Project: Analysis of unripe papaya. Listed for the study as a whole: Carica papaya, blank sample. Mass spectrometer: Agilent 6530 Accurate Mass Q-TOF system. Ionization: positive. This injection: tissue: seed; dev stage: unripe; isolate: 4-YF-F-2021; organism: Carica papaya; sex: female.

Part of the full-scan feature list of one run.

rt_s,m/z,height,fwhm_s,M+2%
1389,239.127,2.5e3,18,-
1389,158.966,1.3e3,6,-
1390,191.161,1.5e3,6,-
1391,158.968,1.3e3,7,-
1395,182.969,1.1e3,6,-
1400,182.966,1.3e3,8,-
1402,152.036,1.2e3,17,-
1402,214.178,1.5e3,14,-
1403,115.075,1.6e3,8,-
1407,489.328,2.9e3,4,-
1407,198.938,1.6e3,17,-
1410,158.966,1.5e3,15,-
1410,173.152,1.5e3,7,-
1411,182.967,1.4e3,9,-
1411,238.177,1.4e3,15,-
1413,149.951,1.3e3,24,-
1414,158.968,1.3e3,3,-
1414,277.082,1.2e3,8,-
1416,255.936,1.3e3,17,-
1416,171.146,1.2e3,16,-
1419,158.967,1.2e3,3,-
1422,221.071,2.8e3,8,-
1423,299.180,2.1e3,5,-
1426,163.036,2.6e3,8,-
1426,158.968,1.2e3,3,-
1427,152.035,1.2e3,25,-
1427,158.965,1.4e3,6,-
1429,182.967,1.4e3,10,-
1431,158.969,1.3e3,3,-
1433,223.986,2.2e3,10,-
1434,158.967,1.3e3,7,-
1436,239.246,2.0e3,3,-
1436,291.178,2.1e3,6,-
1436,128.021,1.2e3,1,-
1436,308.204,3.5e3,5,-
1437,256.153,1.7e3,6,-
1438,107.070,1.5e3,24,-
1439,198.939,1.2e3,6,-
1441,112.006,2.2e3,13,-
1442,171.147,1.2e3,31,-
1442,241.130,1.2e3,4,-
1444,239.248,2.1e3,6,-
1444,223.987,1.9e3,23,-
1448,152.036,1.1e3,11,-
1449,121.051,3.3e3,2,-
1449,270.173,2.0e3,1,-
1449,277.085,2.5e3,3,-
1453,343.296,2.0e3,4,-
1453,158.968,1.2e3,13,-
1457,307.100,3.7e3,7,-
1457,118.093,2.8e3,7,-
1457,278.086,2.0e3,10,-
1458,105.033,1.8e3,7,-
1458,323.079,1.4e3,7,-
1459,263.113,1.5e3,3,-
1459,271.172,1.7e3,8,-
1462,182.972,1.3e3,2,-
1462,153.033,1.2e3,6,-
1464,182.967,1.3e3,6,-
1465,158.968,1.3e3,17,-
1467,199.178,3.2e3,5,-
1470,128.023,1.3e3,33,-
1470,214.910,1.1e3,3,-
1472,152.036,1.3e3,22,-
1477,158.966,1.2e3,7,-
1478,182.966,1.2e3,7,-
1479,223.987,1.9e3,18,-
1481,225.194,1.5e3,6,-
1482,175.145,1.3e3,11,-
1482,158.968,1.2e3,18,-
1482,182.969,1.2e3,4,-
1482,171.147,1.2e3,11,-
1483,286.269,1.5e3,5,-
1484,286.274,1.7e3,2,-
1485,182.966,1.3e3,4,-
1485,193.155,1.5e3,5,-
1485,266.150,1.7e3,10,-
1486,107.070,1.2e3,32,-
1487,262.112,1.3e3,13,-
1487,158.964,1.2e3,4,-
1488,240.132,2.0e3,2,-
1488,198.938,1.3e3,30,-
1489,250.176,2.8e3,14,-
1489,301.282,2.8e3,5,-
1490,182.963,1.4e3,3,-
1490,171.146,1.3e3,4,-
1491,128.023,1.4e3,52,-
1493,277.082,1.9e3,8,-
1494,238.179,1.2e3,8,-
1494,192.137,3.7e3,6,-
1495,182.965,1.4e3,2,-
1497,228.146,1.4e3,4,-
1498,318.296,1.1e3,5,-
1498,270.168,1.5e3,11,-
1499,182.974,1.4e3,2,-
1500,238.175,1.2e3,6,-
1500,254.138,1.9e3,6,-
1500,115.075,1.2e3,7,-
1501,238.114,1.3e3,6,-
1503,290.266,1.5e3,4,-
1503,152.035,1.2e3,3,-
1503,277.082,1.4e3,5,-
1506,198.938,1.3e3,13,-
1507,223.987,2.0e3,24,-
1511,270.168,1.4e3,12,-
1511,198.940,1.1e3,5,-
1512,223.990,1.8e3,3,-
1513,228.193,2.6e3,35,-
1513,240.128,1.8e3,3,-
1513,205.141,1.7e3,18,-
1514,277.082,1.3e3,13,-
1514,249.201,1.2e3,2,-
1514,143.000,2.1e3,68,-
1516,387.177,3.1e3,5,-
1518,164.077,1.3e3,15,-
1519,224.061,1.3e3,5,-
1520,153.034,1.2e3,7,-
1521,268.152,1.6e3,6,-
1522,259.093,1.4e3,4,-
1522,142.998,1.6e3,3,-
1522,107.070,1.2e3,22,-
1522,238.113,3.2e3,7,-
1523,182.972,1.3e3,2,-
1524,198.939,1.4e3,2,-
1524,158.971,1.2e3,1,-
1525,164.079,1.3e3,4,-
1525,270.166,1.2e3,4,-
1526,240.128,1.3e3,3,-
1526,205.145,1.2e3,2,-
1527,129.021,1.2e3,9,-
1528,182.964,1.6e3,2,-
1529,277.082,1.3e3,26,-
1530,270.169,1.2e3,7,-
1531,184.132,2.0e3,5,-
1532,288.251,1.5e3,4,-
1533,237.114,1.8e3,2,-
1533,240.130,1.6e3,18,-
1534,220.187,1.1e3,5,-
1534,205.143,1.3e3,3,-
1535,164.077,1.3e3,9,-
1537,270.167,1.3e3,8,-
1537,200.236,1.8e3,6,-
1537,205.142,1.4e3,26,-
1538,301.178,1.7e3,5,-
1538,182.966,1.2e3,7,-
1539,288.287,1.9e3,4,-
1541,112.006,2.1e3,18,-
1541,302.267,1.7e3,3,-
1542,114.091,1.2e3,13,-
1544,164.077,1.2e3,15,-
1544,158.968,1.2e3,5,-
1544,267.193,3.2e3,7,-
1545,316.282,1.8e3,4,-
1546,182.965,1.3e3,2,-
1546,270.170,1.2e3,9,-
1548,198.939,1.3e3,2,-
1549,171.146,1.4e3,10,-
1549,240.132,1.6e3,7,-
1551,258.241,3.0e3,5,-
1551,198.938,1.2e3,15,-
1551,182.968,1.2e3,4,-
1553,387.178,1.2e3,8,-
1553,237.110,1.3e3,5,-
1553,270.169,1.1e3,6,-
1555,223.987,1.8e3,53,-
1558,152.036,1.2e3,34,-
1559,225.145,1.3e3,5,-
1559,182.967,1.2e3,5,-
1559,225.193,2.5e3,6,-
1559,171.148,1.3e3,10,-
1560,128.024,1.3e3,11,-
1560,316.285,2.2e3,2,-
1560,316.282,2.3e3,4,-
1561,240.131,1.6e3,10,-
1564,125.974,2.3e3,2,-
1564,141.945,3.4e3,2,-
1565,182.969,1.2e3,3,-
1565,214.251,3.7e3,8,-
1566,388.330,2.8e3,2,-
1566,390.190,1.4e3,2,-
1566,59.055,1.2e3,7,-
1567,147.064,1.9e3,6,-
1567,427.134,2.7e3,6,-
1567,430.202,1.6e3,7,-
1567,488.255,1.3e3,5,-
1567,790.373,1.4e3,5,-
1567,433.235,1.2e3,7,-
1568,514.245,2.9e3,7,-
1568,455.152,1.7e3,4,-
1568,447.237,1.6e3,6,-
1568,205.076,1.8e3,3,-
1568,795.330,1.2e3,3,-
1568,420.226,2.9e3,6,-
1568,129.053,1.8e3,6,-
1568,433.241,1.3e3,2,-
1568,122.065,1.2e3,6,-
1568,182.061,1.3e3,3,-
1570,182.969,1.2e3,5,-
1573,141.946,3.1e3,4,-
1573,128.023,1.4e3,5,-
1573,158.152,1.2e3,5,-
1573,171.147,1.4e3,34,-
1574,168.036,2.3e3,3,-
1574,110.999,1.4e3,4,-
1576,219.172,1.5e3,2,-
1576,205.141,1.5e3,3,-
1577,513.239,1.2e3,5,-
1577,204.136,2.8e3,5,-
1577,172.169,1.9e3,3,-
1579,172.166,1.6e3,3,-
1579,205.140,1.3e3,3,-
1579,237.110,1.2e3,3,-
1580,182.966,1.2e3,2,-
1582,182.966,1.2e3,10,-
1583,237.112,1.2e3,5,-
1584,223.987,1.7e3,28,-
1585,228.194,1.5e3,6,-
1585,205.133,1.3e3,1,-
1586,205.137,1.3e3,6,-
1587,152.036,1.3e3,20,-
1587,228.266,2.5e3,7,-
1588,59.050,1.3e3,22,-
1588,125.985,3.1e3,122,-
1588,371.324,2.2e3,5,-
1590,128.023,1.2e3,22,-
1591,478.290,1.2e3,4,-
1592,112.006,2.0e3,50,-
1592,97.967,1.2e3,5,-
1592,579.288,2.0e3,4,-
1593,223.986,1.5e3,2,-
1594,418.219,3.1e3,6,-
1594,205.140,1.2e3,7,-
1595,388.180,3.7e3,5,-
1595,223.989,1.3e3,6,-
1596,59.051,1.4e3,10,-
1597,242.281,1.4e3,3,-
1598,240.130,1.3e3,16,-
1599,270.169,1.3e3,6,-
1599,143.000,2.3e3,48,-
1601,182.965,1.3e3,3,-
1602,330.261,1.3e3,4,-
1606,223.987,1.6e3,24,-
1607,228.194,1.7e3,24,-
1607,240.129,1.3e3,16,-
1608,318.298,2.5e3,4,-
1608,117.090,1.2e3,16,-
1609,198.938,1.2e3,8,-
1615,153.031,1.2e3,10,-
1615,415.208,1.6e3,5,-
1618,223.989,1.4e3,2,-
1618,205.143,1.2e3,3,-
1619,171.146,1.5e3,21,-
1621,418.217,1.7e3,5,-
1621,425.132,1.4e3,8,-
1621,223.989,1.2e3,2,-
1622,228.193,1.5e3,16,-
1622,404.205,1.7e3,5,-
1626,152.035,1.2e3,2,-
1626,249.185,1.4e3,2,-
1627,171.150,1.3e3,2,-
1628,230.246,1.4e3,8,-
1628,223.987,2.1e3,47,-
1629,240.130,1.3e3,12,-
1631,249.184,1.4e3,3,-
1632,252.996,1.5e3,6,-
1633,258.277,3.7e3,5,-
1633,174.990,1.3e3,5,-
1633,252.993,1.4e3,4,-
1633,250.997,2.0e3,8,-
1633,171.147,1.2e3,8,-
1634,228.194,1.5e3,6,-
1634,328.009,1.5e3,7,-
1635,59.052,1.4e3,9,-
1635,270.167,1.2e3,4,-
1637,128.022,1.2e3,40,-
1639,171.146,1.3e3,15,-
1640,228.194,1.6e3,19,-
1641,182.967,1.3e3,8,-
1648,128.022,1.3e3,14,-
1650,252.121,1.2e3,6,-
1652,143.000,1.9e3,53,-
1653,394.285,1.4e3,5,-
1655,240.130,1.1e3,9,-
1657,256.225,1.5e3,17,-
1658,241.174,1.4e3,2,-
1659,89.059,1.2e3,7,-
1660,171.147,1.5e3,13,-
1665,521.340,1.2e3,6,-
1666,520.336,3.6e3,5,-
1666,453.163,3.1e3,5,-
1666,281.138,1.5e3,4,-
1666,119.085,2.0e3,6,-
1666,437.190,1.5e3,5,-
1666,541.272,1.3e3,6,-
1669,59.052,1.3e3,17,-
1673,240.128,1.2e3,3,-
1674,237.180,1.4e3,3,-
1674,480.304,2.6e3,5,-
1675,171.145,1.4e3,3,-
1677,237.183,1.6e3,6,-
1677,402.189,1.5e3,5,-
1677,240.130,1.4e3,23,-
1677,230.246,1.2e3,5,-
1677,172.096,1.2e3,2,-
1678,285.153,3.0e3,7,-
1679,478.288,3.5e3,5,-
1680,301.130,1.2e3,4,-
1680,199.167,3.4e3,7,-
1680,69.070,2.1e3,6,-
1681,387.177,1.2e3,4,-
1681,130.130,1.4e3,3,-
1682,230.245,1.3e3,5,-
1684,194.117,1.6e3,7,-
1685,223.987,1.5e3,9,-
1685,117.091,1.2e3,40,-
1686,171.147,1.7e3,16,-
1687,182.965,1.2e3,3,-
1689,152.035,1.3e3,2,-
1691,240.133,1.2e3,8,-
1692,223.986,1.3e3,11,-
1692,128.023,1.2e3,24,-
1694,205.142,1.3e3,16,-
1698,237.183,1.3e3,5,-
1701,171.147,1.6e3,13,-
1702,128.024,1.2e3,17,-
1704,223.986,1.1e3,2,-
1705,343.329,1.2e3,4,-
1705,112.006,1.6e3,12,-
1707,228.195,1.4e3,5,-
1707,446.247,1.2e3,2,-
1708,415.208,3.3e3,6,-
1708,432.236,3.1e3,5,-
1709,446.252,1.4e3,5,-
1709,223.988,1.2e3,4,-
1710,205.147,1.2e3,7,-
1711,143.001,1.8e3,7,-
1712,59.051,1.3e3,28,-
1714,258.275,2.1e3,3,-
1714,228.196,1.6e3,2,-
1714,258.277,2.1e3,7,-
1717,228.194,1.7e3,13,-
1717,117.091,1.3e3,17,-
1717,227.194,1.6e3,2,-
1718,69.070,3.4e3,7,-
1718,217.177,3.5e3,7,-
1718,112.119,2.2e3,7,-
1718,301.133,1.6e3,3,-
1718,129.126,2.0e3,5,-
1719,240.129,1.2e3,7,-
1721,223.987,1.3e3,14,-
1724,432.243,1.2e3,3,-
1725,415.211,3.6e3,8,-
1726,446.250,1.4e3,5,-
1726,446.258,1.2e3,3,-
1726,172.096,1.1e3,10,-
1727,454.293,1.3e3,5,-
1727,210.181,1.2e3,5,-
1728,163.038,1.6e3,4,-
1729,237.114,1.4e3,6,-
1729,143.000,1.5e3,21,-
1732,353.265,1.9e3,5,-
1732,228.194,1.7e3,18,-
1733,537.301,1.7e3,6,-
1734,168.049,2.3e3,36,-
1734,532.344,2.8e3,5,-
1737,223.987,1.4e3,32,-
1737,171.100,3.1e3,5,-
1737,195.103,1.8e3,6,-
1737,189.110,1.6e3,5,-
1738,129.053,2.8e3,6,-
1738,171.146,2.0e3,16,-
1738,111.042,1.7e3,6,-
1739,225.090,1.4e3,6,-
1740,215.162,1.3e3,6,-
1741,172.100,1.3e3,7,-
1744,228.193,1.7e3,2,-
1744,237.112,1.1e3,3,-
1746,228.193,1.6e3,4,-
1746,302.232,1.4e3,10,-
1746,117.091,1.2e3,10,-
1750,182.965,1.2e3,8,-
1750,302.229,1.1e3,4,-
1750,223.985,1.2e3,4,-
1753,237.182,1.5e3,4,-
1753,228.194,1.4e3,5,-
1753,298.080,1.7e3,5,-
1753,302.232,1.5e3,13,-
1754,281.048,1.2e3,2,-
1754,559.389,1.6e3,6,-
1754,237.184,1.4e3,3,-
1754,281.050,1.3e3,2,-
1755,332.117,2.4e3,5,29
1755,315.091,2.0e3,6,-
1756,522.354,2.3e3,6,-
1756,298.083,1.4e3,2,-
1756,353.211,1.2e3,3,-
1757,414.225,1.3e3,6,-
1759,59.052,1.3e3,29,-
1759,228.193,1.7e3,5,-
1759,270.169,1.5e3,25,-
